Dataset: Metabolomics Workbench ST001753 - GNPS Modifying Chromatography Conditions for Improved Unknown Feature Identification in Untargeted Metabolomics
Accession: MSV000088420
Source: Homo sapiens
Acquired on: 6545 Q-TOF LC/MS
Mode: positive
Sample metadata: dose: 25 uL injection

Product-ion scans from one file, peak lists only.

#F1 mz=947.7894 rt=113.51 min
strong (>30%): 46.065
medium (5-30%): 947.783

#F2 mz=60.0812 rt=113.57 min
strong (>30%): 44.050 45.058
medium (5-30%): 43.020 60.081

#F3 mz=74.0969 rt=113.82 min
strong (>30%): 44.050 46.065
medium (5-30%): 45.057 74.096

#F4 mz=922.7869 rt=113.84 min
strong (>30%): 46.065
medium (5-30%): 922.781

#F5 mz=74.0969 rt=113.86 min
strong (>30%): 44.050 46.066
medium (5-30%): 74.096

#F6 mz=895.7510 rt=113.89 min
strong (>30%): 46.065 597.485 598.490 599.500 600.506 878.730 895.756
medium (5-30%): 261.221 601.509 879.732

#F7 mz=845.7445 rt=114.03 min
strong (>30%): 46.065 547.472 548.474 573.487 574.491 845.740
medium (5-30%): 545.455 546.458 602.522 828.713

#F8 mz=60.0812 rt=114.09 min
strong (>30%): 44.050 45.057
medium (5-30%): 60.081

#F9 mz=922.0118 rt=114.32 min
strong (>30%): 46.065 922.008

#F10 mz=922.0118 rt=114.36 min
strong (>30%): 46.066 922.009

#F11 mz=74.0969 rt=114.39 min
strong (>30%): 46.066
medium (5-30%): 44.050 74.097
weak (<5%): 45.058

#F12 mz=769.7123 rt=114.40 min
strong (>30%): 495.440 496.444 523.471 524.475
medium (5-30%): 497.446 525.476 551.501 552.506 769.712
weak (<5%): 57.070

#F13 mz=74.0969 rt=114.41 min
strong (>30%): 44.050 46.066
medium (5-30%): 45.058 74.097

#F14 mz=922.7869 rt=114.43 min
strong (>30%): 46.066
medium (5-30%): 922.782

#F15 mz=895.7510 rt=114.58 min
strong (>30%): 597.485 598.490 599.502 600.506 878.730 895.754
medium (5-30%): 46.066 261.221 596.474 879.728

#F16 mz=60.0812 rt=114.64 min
strong (>30%): 44.050
medium (5-30%): 45.058 60.081

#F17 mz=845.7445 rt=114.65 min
strong (>30%): 547.471 548.475 600.505 845.740
medium (5-30%): 263.236 546.458 549.479 574.488 599.501 828.714

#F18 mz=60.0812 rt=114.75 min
strong (>30%): 44.050
medium (5-30%): 45.057 60.081

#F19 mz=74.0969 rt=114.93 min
strong (>30%): 44.050 46.066
medium (5-30%): 45.058 74.096

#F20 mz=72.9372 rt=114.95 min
strong (>30%): 45.034 55.935 72.937
medium (5-30%): 45.050
weak (<5%): 42.966 43.032

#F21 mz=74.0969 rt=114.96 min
strong (>30%): 44.050 46.066
medium (5-30%): 45.057 74.097

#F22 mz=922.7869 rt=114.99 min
strong (>30%): 46.065
medium (5-30%): 922.777

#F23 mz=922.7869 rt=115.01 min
strong (>30%): 46.065
medium (5-30%): 922.781

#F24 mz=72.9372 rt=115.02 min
strong (>30%): 55.935 72.937
medium (5-30%): 44.049 45.034 45.047 47.030 58.065
weak (<5%): 42.033 43.017

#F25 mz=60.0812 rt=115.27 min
strong (>30%): 44.050 45.058
medium (5-30%): 43.018 60.081

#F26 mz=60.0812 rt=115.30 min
strong (>30%): 44.050
medium (5-30%): 45.058 60.081

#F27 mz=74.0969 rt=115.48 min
strong (>30%): 44.050 46.065
medium (5-30%): 45.058 74.097

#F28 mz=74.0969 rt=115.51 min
strong (>30%): 44.050 46.066
medium (5-30%): 45.058 74.097

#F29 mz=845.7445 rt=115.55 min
strong (>30%): 546.460 548.475 549.485 550.490 572.474 574.490 600.506 828.713 845.740
medium (5-30%): 261.221

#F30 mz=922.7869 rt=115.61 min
strong (>30%): 46.065
medium (5-30%): 922.783
